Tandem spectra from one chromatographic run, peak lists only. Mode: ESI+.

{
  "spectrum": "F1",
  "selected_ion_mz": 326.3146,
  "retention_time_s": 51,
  "peaks": [[303.284, 140], [286.282, 99], [285.277, 1000], [267.268, 185], [173.159, 89], [165.168, 76], [159.138, 121], [137.132, 76], [129.087, 73], [111.116, 255]]
}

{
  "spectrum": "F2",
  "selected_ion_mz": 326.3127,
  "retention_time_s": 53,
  "peaks": [[312.072, 89], [303.287, 216], [286.279, 243], [285.277, 1000], [267.264, 161], [196.179, 92], [132.111, 82], [117.090, 75], [103.076, 171], [99.115, 86]]
}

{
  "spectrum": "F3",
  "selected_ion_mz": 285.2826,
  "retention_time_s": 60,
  "peaks": [[247.241, 693], [243.231, 558], [233.211, 654], [215.195, 1000], [191.171, 711], [149.130, 808], [139.108, 616], [133.087, 519], [109.100, 750], [103.076, 943]]
}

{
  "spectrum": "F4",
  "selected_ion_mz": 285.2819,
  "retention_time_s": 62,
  "peaks": [[285.279, 1000], [265.255, 105], [247.238, 108], [167.138, 102], [135.120, 121], [125.096, 108], [121.100, 90], [117.089, 105], [111.080, 115], [103.076, 186]]
}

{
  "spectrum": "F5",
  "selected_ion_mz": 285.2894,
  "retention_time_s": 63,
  "peaks": [[247.239, 409], [209.189, 591], [187.171, 775], [181.157, 549], [163.149, 1000], [153.126, 451], [149.130, 507], [103.076, 845], [101.057, 380], [95.084, 493]]
}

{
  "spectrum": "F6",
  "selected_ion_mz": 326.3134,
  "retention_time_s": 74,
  "peaks": [[303.288, 245], [286.283, 185], [285.277, 1000], [268.271, 122], [267.268, 247], [265.260, 54], [125.097, 48], [117.098, 54], [113.131, 68], [111.116, 77]]
}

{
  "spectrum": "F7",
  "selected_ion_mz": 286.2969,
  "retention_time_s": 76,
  "peaks": [[201.182, 437], [173.150, 1000], [153.128, 493], [143.109, 465], [129.092, 535], [125.095, 395], [117.090, 789], [111.077, 465], [107.084, 380], [103.075, 746]]
}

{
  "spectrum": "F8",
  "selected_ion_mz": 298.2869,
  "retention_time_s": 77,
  "peaks": [[281.253, 83], [276.257, 79], [275.254, 288], [258.247, 318], [257.247, 1000], [239.234, 126], [219.189, 76], [201.178, 103], [137.132, 73], [101.058, 79]]
}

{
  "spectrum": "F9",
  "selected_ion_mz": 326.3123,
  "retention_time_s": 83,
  "peaks": [[303.288, 160], [286.281, 142], [285.278, 1000], [267.267, 69], [214.866, 45], [187.173, 44], [155.138, 44], [123.116, 80], [111.118, 44], [109.101, 44]]
}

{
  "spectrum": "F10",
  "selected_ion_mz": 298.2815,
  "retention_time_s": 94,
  "peaks": [[276.262, 85], [275.254, 219], [258.248, 190], [257.247, 1000], [239.236, 107], [205.188, 61], [163.145, 63], [139.117, 66], [137.142, 56], [99.085, 54]]
}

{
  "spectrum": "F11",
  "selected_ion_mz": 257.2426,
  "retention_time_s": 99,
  "peaks": [[257.246, 1000], [219.209, 137], [159.138, 161], [149.132, 188], [135.117, 141], [131.105, 224], [117.091, 294], [103.076, 345], [97.100, 149], [97.061, 94]]
}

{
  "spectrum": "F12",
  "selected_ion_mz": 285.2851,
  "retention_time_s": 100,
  "peaks": [[265.248, 1000], [243.227, 545], [187.170, 864], [177.156, 818], [163.148, 886], [159.136, 864], [149.131, 1000], [135.116, 613], [116.068, 545], [103.075, 909]]
}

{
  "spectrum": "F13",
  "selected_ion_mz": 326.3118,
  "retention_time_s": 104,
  "peaks": [[303.288, 355], [288.296, 79], [286.280, 251], [285.278, 1000], [285.081, 102], [268.276, 108], [267.268, 162], [249.267, 102], [123.117, 92], [121.106, 76]]
}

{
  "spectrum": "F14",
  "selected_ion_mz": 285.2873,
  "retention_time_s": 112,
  "peaks": [[247.244, 702], [229.217, 1000], [195.173, 684], [159.137, 825], [149.133, 632], [145.123, 649], [137.131, 877], [117.091, 702], [109.099, 614], [103.075, 614]]
}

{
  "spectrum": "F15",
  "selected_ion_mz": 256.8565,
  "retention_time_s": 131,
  "peaks": [[255.170, 352], [243.993, 366], [202.104, 971], [193.139, 1000], [159.141, 718], [156.103, 324], [117.090, 310], [116.081, 436], [111.114, 324], [102.094, 310]]
}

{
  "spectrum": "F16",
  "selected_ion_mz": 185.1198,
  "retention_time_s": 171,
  "peaks": [[183.148, 594], [163.982, 657], [163.965, 594], [162.011, 782], [159.963, 438], [157.979, 687], [136.953, 594], [127.092, 625], [111.014, 657], [97.972, 1000]]
}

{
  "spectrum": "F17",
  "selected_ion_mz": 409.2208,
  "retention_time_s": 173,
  "peaks": [[363.209, 161], [265.096, 399], [248.090, 100], [247.084, 1000], [219.088, 85], [193.071, 104], [167.061, 87], [157.052, 106], [113.026, 130], [111.013, 81]]
}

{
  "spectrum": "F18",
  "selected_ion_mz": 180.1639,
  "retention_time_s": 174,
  "peaks": [[164.136, 180], [163.133, 1000], [163.028, 206], [154.074, 576], [141.065, 131], [128.058, 117], [126.043, 246], [119.054, 280], [113.029, 111], [107.070, 704]]
}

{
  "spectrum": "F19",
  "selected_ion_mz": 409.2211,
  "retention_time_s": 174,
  "peaks": [[364.219, 111], [363.207, 136], [265.094, 427], [248.089, 153], [247.085, 1000], [219.091, 123], [193.075, 131], [149.046, 143], [131.037, 302], [113.025, 93]]
}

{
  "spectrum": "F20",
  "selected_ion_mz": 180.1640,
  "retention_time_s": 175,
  "peaks": [[164.134, 235], [163.133, 1000], [163.028, 196], [154.075, 549], [145.016, 194], [132.059, 186], [128.059, 166], [126.044, 186], [119.054, 152], [107.070, 695]]
}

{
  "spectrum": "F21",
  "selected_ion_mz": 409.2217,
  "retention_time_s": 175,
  "peaks": [[363.206, 120], [266.103, 65], [265.094, 220], [247.085, 1000], [175.064, 82], [167.057, 134], [149.046, 71], [147.034, 127], [131.037, 73], [129.022, 76]]
}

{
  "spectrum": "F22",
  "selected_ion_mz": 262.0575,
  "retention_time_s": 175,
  "peaks": [[235.062, 165], [234.168, 99], [232.039, 111], [193.078, 120], [182.107, 1000], [173.124, 84], [170.105, 72], [131.045, 66], [127.994, 75], [111.011, 66]]
}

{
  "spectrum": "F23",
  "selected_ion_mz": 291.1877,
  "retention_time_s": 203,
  "peaks": [[274.169, 79], [273.169, 224], [269.091, 53], [250.095, 49], [202.115, 126], [201.111, 1000], [183.101, 139], [129.056, 250], [111.044, 275], [101.059, 70]]
}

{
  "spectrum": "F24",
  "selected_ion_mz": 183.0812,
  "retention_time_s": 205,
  "peaks": [[183.080, 714], [174.071, 833], [170.065, 619], [165.066, 572], [162.058, 619], [161.055, 1000], [156.138, 857], [148.057, 596], [147.043, 572], [123.010, 572]]
}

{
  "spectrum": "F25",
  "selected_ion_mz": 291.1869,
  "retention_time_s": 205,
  "peaks": [[273.169, 204], [217.105, 44], [203.124, 48], [202.114, 113], [201.112, 1000], [183.103, 100], [130.057, 74], [129.054, 235], [111.044, 201], [101.059, 78]]
}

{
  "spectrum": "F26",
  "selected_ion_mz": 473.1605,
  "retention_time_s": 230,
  "peaks": [[298.069, 183], [297.064, 1000], [280.225, 168], [279.053, 676], [215.021, 340], [197.013, 363], [179.001, 244], [166.992, 107], [160.988, 149], [117.006, 99]]
}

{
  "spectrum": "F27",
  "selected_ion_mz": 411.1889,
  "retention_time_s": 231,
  "peaks": [[312.122, 30], [311.121, 123], [218.086, 123], [217.083, 1000]]
}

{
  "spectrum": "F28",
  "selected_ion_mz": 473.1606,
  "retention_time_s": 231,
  "peaks": [[299.060, 83], [297.063, 1000], [296.047, 86], [281.059, 98], [280.059, 105], [279.052, 662], [215.021, 283], [197.011, 261], [179.001, 261], [160.990, 255]]
}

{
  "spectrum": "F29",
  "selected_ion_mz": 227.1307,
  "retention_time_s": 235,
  "peaks": [[208.055, 667], [185.100, 555], [180.024, 583], [177.001, 583], [163.941, 1000], [162.005, 555], [145.928, 639], [119.944, 583], [118.971, 694], [105.033, 1000]]
}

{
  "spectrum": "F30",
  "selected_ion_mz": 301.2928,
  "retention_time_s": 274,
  "peaks": [[278.134, 39], [276.097, 39], [241.232, 148], [240.232, 1000], [240.071, 43], [218.037, 39], [212.953, 39], [192.943, 39], [103.081, 49]]
}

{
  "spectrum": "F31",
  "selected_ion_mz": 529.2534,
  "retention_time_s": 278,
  "peaks": [[527.289, 1000], [493.005, 550], [492.294, 675], [490.945, 550], [461.528, 600], [444.430, 700], [442.207, 525], [275.081, 500], [257.073, 525], [147.028, 475]]
}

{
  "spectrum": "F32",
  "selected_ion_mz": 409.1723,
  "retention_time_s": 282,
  "peaks": [[325.888, 513], [271.160, 513], [217.078, 1000], [161.088, 487], [153.109, 538], [151.106, 641]]
}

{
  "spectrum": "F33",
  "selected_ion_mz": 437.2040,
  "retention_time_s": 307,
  "peaks": [[422.358, 916], [415.125, 791], [392.222, 833], [385.850, 791], [295.811, 875], [289.062, 1000], [251.027, 791], [211.117, 791], [179.017, 791]]
}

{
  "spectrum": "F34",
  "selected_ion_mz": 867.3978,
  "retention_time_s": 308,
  "peaks": [[630.096, 32], [456.156, 56], [455.163, 128], [454.168, 301], [453.167, 1000], [437.188, 34]]
}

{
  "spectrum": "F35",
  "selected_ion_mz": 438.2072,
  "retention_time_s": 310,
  "peaks": [[435.078, 432], [368.147, 392], [302.102, 486], [249.062, 392], [242.073, 365], [235.073, 473], [234.087, 419], [228.068, 662], [136.085, 432], [119.085, 1000]]
}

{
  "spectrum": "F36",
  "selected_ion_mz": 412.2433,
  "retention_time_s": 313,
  "peaks": [[388.287, 86], [273.170, 170], [202.116, 107], [201.105, 92], [195.101, 98], [178.093, 179], [177.090, 1000], [129.054, 130], [119.085, 349], [105.036, 115]]
}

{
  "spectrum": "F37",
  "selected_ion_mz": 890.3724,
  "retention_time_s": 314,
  "peaks": [[497.149, 163], [496.147, 1000], [417.189, 118], [403.143, 118], [380.110, 78], [379.105, 226], [361.096, 76], [345.094, 104], [307.045, 68], [177.092, 109]]
}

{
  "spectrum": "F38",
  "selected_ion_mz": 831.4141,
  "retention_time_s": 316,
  "peaks": [[773.092, 60], [756.493, 63], [683.807, 69], [437.191, 123], [419.197, 87], [418.190, 231], [417.188, 1000], [278.947, 57], [257.073, 66], [179.094, 57]]
}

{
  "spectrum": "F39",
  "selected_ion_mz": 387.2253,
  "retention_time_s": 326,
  "peaks": [[371.175, 73], [238.147, 118], [237.146, 531], [192.110, 161], [191.106, 1000], [173.095, 125], [147.078, 125], [145.068, 75], [119.084, 77], [107.050, 61]]
}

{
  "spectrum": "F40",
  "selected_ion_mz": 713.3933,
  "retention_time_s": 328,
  "peaks": [[602.801, 686], [495.247, 771], [481.786, 714], [441.205, 829], [435.170, 657], [323.159, 600], [277.876, 628], [273.170, 1000], [201.113, 628], [112.051, 686]]
}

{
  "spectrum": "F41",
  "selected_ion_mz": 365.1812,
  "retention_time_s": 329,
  "peaks": [[323.131, 245], [313.173, 235], [275.080, 1000], [273.170, 275], [257.068, 388], [203.021, 235], [183.097, 408], [158.965, 224], [151.003, 255], [111.045, 296]]
}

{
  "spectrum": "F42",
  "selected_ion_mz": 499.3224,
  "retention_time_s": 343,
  "peaks": [[439.827, 839], [406.494, 677], [311.293, 645], [283.251, 645], [266.107, 1000], [253.125, 742], [252.133, 613], [226.939, 871], [178.095, 774]]
}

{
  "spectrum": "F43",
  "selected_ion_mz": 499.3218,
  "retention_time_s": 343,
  "peaks": [[435.406, 568], [434.838, 568], [417.210, 649], [354.211, 568], [346.878, 622], [297.078, 541], [266.106, 541], [252.134, 1000], [225.984, 541], [103.079, 595]]
}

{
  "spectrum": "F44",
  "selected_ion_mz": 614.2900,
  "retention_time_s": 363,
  "peaks": [[542.171, 62], [321.108, 1000], [299.128, 243], [273.164, 71], [213.100, 69], [178.097, 83], [177.090, 310], [111.042, 74], [106.037, 60], [105.033, 201]]
}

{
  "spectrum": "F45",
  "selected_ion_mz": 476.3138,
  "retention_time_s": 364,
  "peaks": [[459.273, 138], [323.159, 85], [310.211, 75], [309.205, 208], [265.173, 63], [192.108, 156], [191.106, 1000], [173.093, 77], [135.079, 182], [107.050, 61]]
}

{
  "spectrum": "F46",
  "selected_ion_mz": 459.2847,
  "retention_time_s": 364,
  "peaks": [[418.081, 81], [323.160, 170], [321.110, 65], [309.206, 301], [192.109, 245], [191.106, 1000], [173.094, 121], [147.081, 71], [135.080, 320], [107.048, 75]]
}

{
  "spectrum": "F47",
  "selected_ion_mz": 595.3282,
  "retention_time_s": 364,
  "peaks": [[577.300, 129], [473.273, 158], [402.219, 123], [401.215, 360], [378.196, 169], [377.194, 432], [273.168, 423], [178.095, 143], [177.090, 1000], [105.033, 250]]
}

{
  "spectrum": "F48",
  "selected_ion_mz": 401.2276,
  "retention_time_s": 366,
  "peaks": [[399.299, 145], [319.307, 165], [274.163, 290], [227.142, 145], [202.113, 152], [201.113, 1000], [199.069, 241], [198.940, 145], [183.095, 241], [111.043, 165]]
}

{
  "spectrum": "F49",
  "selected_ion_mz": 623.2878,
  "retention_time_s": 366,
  "peaks": [[621.304, 203], [620.427, 95], [620.304, 1000], [619.303, 319], [475.149, 134], [472.135, 147], [326.113, 86], [325.110, 103], [275.182, 99], [247.046, 103]]
}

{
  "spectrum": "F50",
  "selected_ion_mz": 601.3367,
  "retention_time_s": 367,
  "peaks": [[403.224, 180], [401.219, 168], [273.171, 198], [255.158, 221], [202.116, 293], [201.112, 1000], [149.864, 144], [129.053, 144], [111.042, 341], [101.061, 156]]
}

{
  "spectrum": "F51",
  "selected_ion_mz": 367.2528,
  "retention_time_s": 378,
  "peaks": [[365.135, 1000], [296.030, 174], [295.189, 211], [288.012, 174], [196.104, 183], [155.188, 229]]
}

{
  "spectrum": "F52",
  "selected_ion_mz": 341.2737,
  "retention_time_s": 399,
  "peaks": [[339.159, 463], [321.278, 512], [286.788, 561], [265.895, 488], [242.080, 610], [229.142, 463], [224.954, 512], [163.076, 1000], [123.118, 463], [111.045, 610]]
}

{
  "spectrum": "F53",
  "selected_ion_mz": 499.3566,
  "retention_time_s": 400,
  "peaks": [[477.828, 370], [469.020, 370], [457.020, 352], [435.979, 352], [419.723, 407], [362.063, 389], [310.172, 1000], [262.003, 444], [176.975, 370], [160.924, 370]]
}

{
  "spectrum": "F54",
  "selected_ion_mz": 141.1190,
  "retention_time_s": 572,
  "peaks": [[119.968, 129], [113.087, 106], [112.086, 1000], [99.073, 124], [98.067, 159]]
}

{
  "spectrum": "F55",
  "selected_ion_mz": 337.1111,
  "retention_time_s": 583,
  "peaks": [[319.282, 731], [291.162, 1000], [250.171, 731], [184.884, 500]]
}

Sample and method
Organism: Homo sapiens
Acquired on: maXis
Sample: material: skin swab
Title: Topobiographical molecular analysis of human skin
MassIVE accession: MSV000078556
